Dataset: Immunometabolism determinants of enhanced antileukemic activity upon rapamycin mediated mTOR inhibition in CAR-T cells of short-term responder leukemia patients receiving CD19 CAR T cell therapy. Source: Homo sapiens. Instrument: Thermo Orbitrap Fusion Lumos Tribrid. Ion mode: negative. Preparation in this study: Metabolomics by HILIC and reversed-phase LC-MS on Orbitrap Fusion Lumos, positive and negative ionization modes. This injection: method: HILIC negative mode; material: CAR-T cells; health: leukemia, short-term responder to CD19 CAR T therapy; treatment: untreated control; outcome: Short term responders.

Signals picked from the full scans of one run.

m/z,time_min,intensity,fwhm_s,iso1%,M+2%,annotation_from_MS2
112.9857,1.07,1.4e7,49,-,-,C2F3O2-
240.0595,1.07,5.5e6,2,9,5,
241.0566,1.07,3.8e6,3,-,-,
224.0280,1.07,3.6e6,3,8,6,
596.5265,1.07,2.6e6,3,39,15,Cer 34:1;O2; C34H67NO3 [M+CH3COO]-
473.3849,1.07,1.9e6,3,26,-,C27H53O6-
536.5049,1.07,1.8e6,3,39,13,
323.1688,1.07,7.7e5,3,23,80,
395.2440,1.07,7.4e5,3,30,-,
289.9989,1.07,6.8e5,386,-,-,
367.3581,1.08,4.9e6,3,26,4,
445.3535,1.08,2.2e6,4,29,-,
395.3895,1.08,1.9e6,3,34,-,
393.3740,1.08,1.3e6,3,29,-,
526.2604,1.08,8.2e5,6,42,-,
388.1556,1.08,7.6e5,3,27,-,
283.1374,1.08,7.4e5,3,15,-,
353.3426,1.08,6.3e5,3,-,-,
365.3425,1.09,4.2e6,3,28,-,C24H45O2-
339.3269,1.09,2.6e6,3,24,-,
339.1635,1.09,6.4e5,4,23,-,
325.3112,1.09,6.4e5,4,23,-,
417.3222,1.10,2.1e8,5,26,4,C23H45O6-
400.3068,1.10,1.6e7,5,23,3,
251.0959,1.10,2.4e6,7,13,-,C10H19O5S-
337.3113,1.10,1.3e6,3,24,-,
403.3067,1.10,1.1e6,5,32,-,
333.2800,1.10,1.0e6,4,24,-,
269.1217,1.10,8.8e5,5,19,24,
283.2641,1.11,1.7e8,3,20,2,
641.5732,1.11,7.1e6,3,40,9,
311.2956,1.11,3.5e6,3,19,-,
331.2643,1.11,2.8e6,3,23,-,
309.2801,1.11,2.7e6,3,23,-,
307.2643,1.11,1.7e6,3,21,-,
297.2799,1.11,1.5e6,4,26,-,
239.1289,1.11,9.9e5,3,-,-,
325.1480,1.11,6.5e5,5,13,-,
255.2329,1.12,8.4e7,3,17,1,
389.2909,1.12,2.9e7,4,23,3,
281.2487,1.12,2.4e7,3,20,5,
303.2330,1.12,7.1e6,3,21,3,
393.2778,1.12,5.4e6,6,24,33,
613.5417,1.12,4.5e6,3,42,8,C37H73O6-
269.2486,1.12,3.8e6,3,21,-,C17H33O2-
279.2330,1.12,2.8e6,3,17,-,
305.2487,1.12,2.6e6,3,22,-,
327.2330,1.12,2.4e6,3,25,-,
329.2487,1.12,2.2e6,3,24,-,
372.2755,1.12,1.2e6,5,23,-,
365.2675,1.12,9.0e5,5,-,-,
295.2642,1.12,8.2e5,3,24,-,
639.5576,1.12,7.4e5,3,42,-,
267.2329,1.12,6.3e5,3,-,-,
428.3380,1.13,3.8e6,3,25,5,
253.2174,1.13,1.7e6,3,20,34,
241.2174,1.13,1.4e6,3,17,-,
119.0350,1.13,1.3e6,79,-,-,
339.2904,1.13,1.2e6,5,20,-,
365.2463,1.13,9.3e5,4,19,27,
301.2174,1.13,7.6e5,3,24,-,
289.9923,1.13,7.3e5,379,16,-,
171.1027,1.13,6.8e5,7,-,-,
669.1644,1.13,6.3e5,3,27,-,
431.3013,1.14,5.2e6,3,26,-,C23H43O7-
311.2592,1.14,1.9e6,3,21,-,
239.0925,1.14,1.5e6,3,12,-,
325.2749,1.14,1.2e6,4,19,-,
227.2017,1.14,1.2e6,4,-,-,
413.1974,1.14,1.0e6,5,25,-,
337.2365,1.14,6.7e5,3,-,-,
353.1525,1.14,6.5e5,3,-,-,
297.2434,1.15,8.5e6,3,20,2,
165.0409,1.15,7.6e6,3,4,6,
653.3019,1.15,2.9e6,3,31,-,
283.2282,1.15,2.0e6,3,23,-,C17H31O3-
225.0620,1.15,2.0e6,3,-,-,
446.1504,1.15,1.8e6,3,20,-,
277.1817,1.15,1.1e6,3,13,-,
151.1129,1.15,8.8e5,3,-,-,
364.2858,1.15,8.6e5,3,26,-,
166.0404,1.15,8.5e5,3,-,-,
149.0096,1.15,7.9e5,4,-,-,
195.1027,1.15,7.5e5,4,-,-,
442.3175,1.15,6.5e5,3,26,-,
473.2180,1.16,6.1e6,3,30,6,
269.2122,1.16,5.9e6,3,19,-,C16H29O3-
255.1967,1.16,1.9e6,3,15,-,
311.2228,1.16,1.4e6,3,18,-,
313.2749,1.16,9.3e5,3,19,-,
172.9579,1.16,7.6e5,3,-,-,
116.9286,1.17,2.2e7,10,-,-,
158.9391,1.17,2.0e7,10,2,3,
182.9886,1.17,6.6e6,69,3,-,C3HF6O2-
299.2591,1.17,5.7e6,3,18,-,
433.3170,1.17,4.5e6,3,24,-,
117.9287,1.17,2.5e6,10,8,-,
159.9393,1.17,2.3e6,11,11,-,
461.3486,1.17,1.2e6,2,29,-,
114.9341,1.17,1.2e6,5,-,-,
